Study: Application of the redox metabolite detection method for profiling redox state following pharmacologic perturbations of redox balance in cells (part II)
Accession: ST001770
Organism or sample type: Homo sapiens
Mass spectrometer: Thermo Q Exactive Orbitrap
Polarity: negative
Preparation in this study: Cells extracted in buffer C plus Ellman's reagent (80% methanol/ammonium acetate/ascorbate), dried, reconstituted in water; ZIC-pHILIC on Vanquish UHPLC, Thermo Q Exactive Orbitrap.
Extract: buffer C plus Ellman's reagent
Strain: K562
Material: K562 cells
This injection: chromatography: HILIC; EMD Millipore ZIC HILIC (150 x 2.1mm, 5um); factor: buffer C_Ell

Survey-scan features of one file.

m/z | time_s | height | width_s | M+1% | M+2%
552.678 | 1184 | 1.8e5 | 34 | - | -
296.824 | 1184 | 1.8e5 | 18 | - | -
674.646 | 1184 | 1.1e5 | 12 | - | -
236.871 | 1184 | 1.1e5 | 18 | - | -
174.924 | 1184 | 8.2e4 | 22 | - | -
156.940 | 1184 | 8.1e4 | 66 | - | -
200.909 | 1184 | 6.8e4 | 20 | - | -
478.727 | 1184 | 6.3e4 | 13 | - | -
322.842 | 1184 | 6.2e4 | 15 | - | -
210.882 | 1184 | 6.0e4 | 20 | - | -
360.798 | 1185 | 3.8e5 | 19 | 9 | 13
498.710 | 1185 | 2.2e5 | 21 | - | -
375.777 | 1185 | 1.2e5 | 18 | - | -
139.976 | 1186 | 1.1e6 | 26 | - | -
216.916 | 1186 | 9.6e5 | 22 | - | -
436.774 | 1186 | 9.5e5 | 17 | 4 | 33
474.730 | 1186 | 6.3e5 | 16 | - | -
172.926 | 1186 | 4.5e5 | 26 | - | -
254.872 | 1186 | 3.9e5 | 16 | - | -
298.862 | 1186 | 3.8e5 | 20 | - | -
476.728 | 1186 | 2.6e5 | 17 | - | -
536.730 | 1186 | 2.0e5 | 15 | - | -
712.602 | 1186 | 1.6e5 | 20 | - | -
177.932 | 1186 | 1.5e5 | 20 | - | -
750.560 | 1186 | 1.5e5 | 24 | - | -
598.667 | 1186 | 1.4e5 | 23 | - | -
172.917 | 1186 | 1.4e5 | 63 | - | -
538.728 | 1186 | 1.3e5 | 9 | - | -
458.757 | 1186 | 1.2e5 | 23 | - | -
434.737 | 1186 | 1.2e5 | 14 | - | -
576.685 | 1186 | 1.0e5 | 14 | - | -
872.497 | 1186 | 9.6e4 | 15 | - | -
772.541 | 1186 | 9.3e4 | 22 | - | -
398.819 | 1186 | 8.9e4 | 11 | - | -
420.800 | 1186 | 8.8e4 | 17 | - | -
184.930 | 1186 | 7.8e4 | 20 | - | -
616.641 | 1186 | 7.4e4 | 14 | - | -
654.597 | 1186 | 6.8e4 | 16 | - | -
336.810 | 1186 | 6.3e4 | 20 | - | -
418.763 | 1186 | 6.0e4 | 11 | - | -
240.864 | 1186 | 5.8e4 | 20 | - | -
676.645 | 1186 | 5.7e4 | 18 | - | -
612.645 | 1188 | 4.2e5 | 18 | 9 | 69
650.600 | 1188 | 3.7e5 | 20 | 19 | 65
568.653 | 1188 | 2.5e5 | 19 | - | -
218.914 | 1188 | 1.6e5 | 22 | - | -
236.874 | 1188 | 1.5e5 | 17 | - | -
392.785 | 1188 | 1.3e5 | 13 | - | -
788.514 | 1188 | 1.3e5 | 20 | - | -
890.469 | 1188 | 1.1e5 | 17 | - | -
734.583 | 1188 | 1.1e5 | 22 | - | -
790.513 | 1188 | 1.1e5 | 22 | - | -
752.558 | 1188 | 1.0e5 | 24 | - | -
888.471 | 1188 | 1.0e5 | 20 | - | -
256.870 | 1188 | 9.9e4 | 12 | - | -
928.425 | 1188 | 9.5e4 | 22 | - | -
97.984 | 1188 | 8.8e4 | 24 | - | -
774.539 | 1188 | 8.6e4 | 24 | - | -
340.814 | 1188 | 8.5e4 | 16 | - | -
714.600 | 1188 | 8.1e4 | 22 | - | -
636.689 | 1188 | 6.6e4 | 16 | - | -
874.495 | 1188 | 5.8e4 | 17 | - | -
850.517 | 1188 | 5.6e4 | 20 | - | -
671.595 | 1188 | 5.6e4 | 7 | - | -
574.687 | 1189 | 1.5e5 | 15 | - | -
162.948 | 1190 | 5.6e5 | 28 | - | -
240.858 | 1190 | 3.4e5 | 18 | - | -
260.906 | 1190 | 2.8e5 | 22 | - | -
116.964 | 1190 | 1.8e5 | 11 | - | -
570.652 | 1190 | 1.8e5 | 16 | - | -
516.682 | 1190 | 1.2e5 | 21 | - | -
254.863 | 1190 | 9.3e4 | 27 | - | -
300.860 | 1190 | 8.8e4 | 15 | - | -
310.838 | 1190 | 8.6e4 | 14 | - | -
134.970 | 1190 | 8.1e4 | 26 | - | -
141.974 | 1190 | 7.7e4 | 26 | - | -
314.851 | 1190 | 6.8e4 | 25 | - | -
277.857 | 1190 | 6.2e4 | 4 | - | -
475.734 | 1190 | 5.7e4 | 11 | - | -
236.877 | 1190 | 5.6e4 | 13 | - | -
852.515 | 1193 | 6.4e4 | 17 | - | -
706.568 | 1193 | 5.9e4 | 13 | - | -
926.426 | 1195 | 9.2e4 | 20 | - | -
224.166 | 1195 | 6.3e4 | 33 | - | -
116.964 | 1197 | 1.4e5 | 17 | - | -
143.108 | 1201 | 8.2e5 | 41 | - | -
91.022 | 1201 | 7.0e5 | 41 | - | -
128.997 | 1201 | 3.7e5 | 115 | - | -
80.965 | 1201 | 1.9e5 | 67 | - | -
874.495 | 1201 | 5.9e4 | 11 | - | -
618.653 | 1208 | 8.1e4 | 14 | - | -
190.036 | 1208 | 5.9e4 | 48 | - | -
235.122 | 1209 | 3.0e5 | 74 | - | -
536.705 | 1210 | 9.4e4 | 15 | - | -
398.793 | 1212 | 1.7e5 | 20 | - | -
480.738 | 1212 | 1.5e5 | 20 | - | -
143.108 | 1214 | 7.8e5 | 15 | - | -
89.024 | 1214 | 3.6e5 | 81 | - | -
221.155 | 1214 | 9.2e4 | 28 | - | -
520.731 | 1214 | 5.6e4 | 19 | - | -
